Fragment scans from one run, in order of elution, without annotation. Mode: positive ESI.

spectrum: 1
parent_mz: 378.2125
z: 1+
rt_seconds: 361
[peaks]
79.073|7
83.067|10
95.134|20
97.066|47
99.012|79
101.116|29
109.056|12
111.139|39
113.047|52
115.110|46
121.102|10
123.162|35
141.088|36
142.137|11
155.161|19
157.003|37
231.098|15
248.086|49
248.957|10
271.100|7
274.108|6
289.219|8
290.152|12
294.259|7
295.126|12
311.193|9
318.059|16
331.718|8
333.139|6
334.304|8
342.281|7
343.159|38
359.240|13
360.297|100
361.243|79
363.269|9

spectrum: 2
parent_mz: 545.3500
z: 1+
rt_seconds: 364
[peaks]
165.180|9
184.045|14
225.112|11
227.147|5
230.105|5
231.097|7
255.095|5
265.236|8
282.156|5
287.123|5
293.278|10
303.111|5
313.192|5
315.109|10
327.309|5
353.298|8
355.356|18
358.198|6
382.077|11
399.131|8
412.203|9
447.211|5
463.241|10
473.037|5
481.232|22
485.070|10
487.346|8
489.091|14
499.563|20
504.106|14
508.455|15
510.702|9
525.578|17
526.424|100
527.317|78
528.368|35

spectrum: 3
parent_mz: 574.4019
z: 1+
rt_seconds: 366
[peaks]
156.999|7
211.106|6
215.126|5
269.284|6
297.173|5
314.270|5
327.085|6
329.129|5
341.242|5
356.318|6
383.283|6
386.299|6
397.000|5
399.227|5
401.171|15
443.219|5
444.318|11
480.968|7
486.382|6
487.430|8
493.442|5
497.376|13
499.401|7
513.512|8
514.307|8
516.403|7
521.280|18
523.491|5
527.446|6
528.470|5
529.381|8
538.363|11
539.316|68
555.627|17
556.530|63
557.362|100

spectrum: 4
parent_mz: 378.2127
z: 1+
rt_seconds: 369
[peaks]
85.043|14
97.007|56
99.111|61
101.105|20
111.139|27
113.080|40
115.095|47
117.053|8
123.123|27
125.029|13
137.086|14
141.136|38
153.078|8
155.125|13
156.970|41
159.199|10
171.031|15
191.059|10
219.136|10
231.167|14
248.256|48
262.262|7
273.197|7
290.314|10
311.228|13
318.055|21
319.206|12
321.329|16
322.135|20
330.272|7
336.324|9
342.308|19
343.197|9
348.973|9
360.200|100
361.226|71

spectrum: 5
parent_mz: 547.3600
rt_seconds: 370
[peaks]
153.035|7
311.152|10
329.287|9
333.199|7
345.053|5
357.146|7
359.095|12
361.145|15
373.186|7
374.378|12
376.974|6
401.220|6
415.218|5
417.237|26
431.178|6
433.275|5
435.383|5
447.146|6
453.333|6
455.393|5
459.257|12
469.250|10
470.322|6
473.210|5
484.221|6
485.475|11
487.336|32
489.329|14
502.183|6
503.426|14
511.358|14
512.421|11
529.232|100
530.301|92
538.436|17
541.749|7

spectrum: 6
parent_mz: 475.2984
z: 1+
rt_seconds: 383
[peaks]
113.068|5
123.057|5
156.986|5
335.246|27
346.258|6
399.089|6
415.268|6
417.233|5
419.291|10
420.221|39
441.298|8
457.517|17
458.348|100
459.251|58

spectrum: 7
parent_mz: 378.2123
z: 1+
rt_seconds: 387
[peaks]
85.118|15
97.100|41
99.138|48
101.089|13
101.910|7
107.088|5
115.070|55
123.141|36
137.167|11
139.057|10
141.185|24
142.146|6
143.140|8
155.202|10
157.121|30
159.105|11
169.087|9
179.175|7
181.144|6
195.232|11
211.127|5
248.168|40
262.200|7
287.202|6
290.316|8
300.002|6
311.224|7
316.336|8
318.177|11
332.329|10
334.199|6
336.372|6
342.347|13
343.250|26
360.156|100
361.206|71

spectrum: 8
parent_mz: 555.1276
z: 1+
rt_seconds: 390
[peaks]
211.160|5
237.163|7
251.163|6
253.220|10
267.187|5
281.117|5
295.165|11
297.222|6
307.173|5
309.240|9
311.239|11
323.295|8
325.275|7
341.102|9
351.115|7
353.260|5
367.202|9
369.218|5
381.215|7
423.326|15
425.326|28
441.332|9
451.248|7
467.399|9
479.437|6
481.367|10
495.297|20
496.354|7
497.364|21
509.391|9
519.478|13
523.146|6
536.427|19
537.423|100
538.525|25
546.906|41

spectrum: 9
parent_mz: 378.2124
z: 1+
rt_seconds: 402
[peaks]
85.096|4
95.080|8
97.091|21
99.134|36
113.103|26
114.062|4
115.079|24
123.025|12
125.123|4
127.094|5
131.136|3
137.129|4
139.096|6
141.072|17
142.126|5
153.136|4
155.165|7
157.094|19
159.170|6
177.153|3
205.008|4
231.100|5
248.170|20
261.185|5
290.293|4
301.163|5
311.173|3
318.207|14
320.357|3
332.062|5
334.348|5
342.295|3
343.035|7
360.232|64
361.232|47
378.215|100

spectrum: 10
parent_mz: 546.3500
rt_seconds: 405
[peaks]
104.107|47
105.110|14
184.074|100
185.077|36
186.078|21
528.335|14
546.346|55

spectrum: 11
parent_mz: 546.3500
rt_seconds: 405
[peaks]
184.074|35
185.099|11
186.060|4
526.509|5
527.432|97
528.388|100
529.428|5

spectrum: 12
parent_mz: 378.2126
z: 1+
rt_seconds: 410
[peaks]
93.115|7
97.135|33
99.057|43
113.118|22
123.162|18
125.153|5
131.038|10
139.117|14
141.083|32
142.099|15
153.070|4
156.194|5
157.143|20
171.162|9
179.209|4
191.148|8
231.048|13
239.204|5
248.182|22
275.300|5
280.097|6
285.227|5
287.006|6
290.216|14
292.064|6
293.323|5
318.282|15
319.304|4
320.253|5
327.209|5
333.105|5
336.322|8
343.182|16
349.654|4
360.288|100
361.213|52

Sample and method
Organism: Homo sapiens
Acquired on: LTQ Velos ETD
Study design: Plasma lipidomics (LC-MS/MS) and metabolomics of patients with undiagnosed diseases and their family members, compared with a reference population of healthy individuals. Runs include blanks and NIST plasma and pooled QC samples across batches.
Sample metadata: material: blood plasma; clinical group: undiagnosed disease network participant (proband or relative); method: LC-MS/MS lipidomics, positive mode
Study: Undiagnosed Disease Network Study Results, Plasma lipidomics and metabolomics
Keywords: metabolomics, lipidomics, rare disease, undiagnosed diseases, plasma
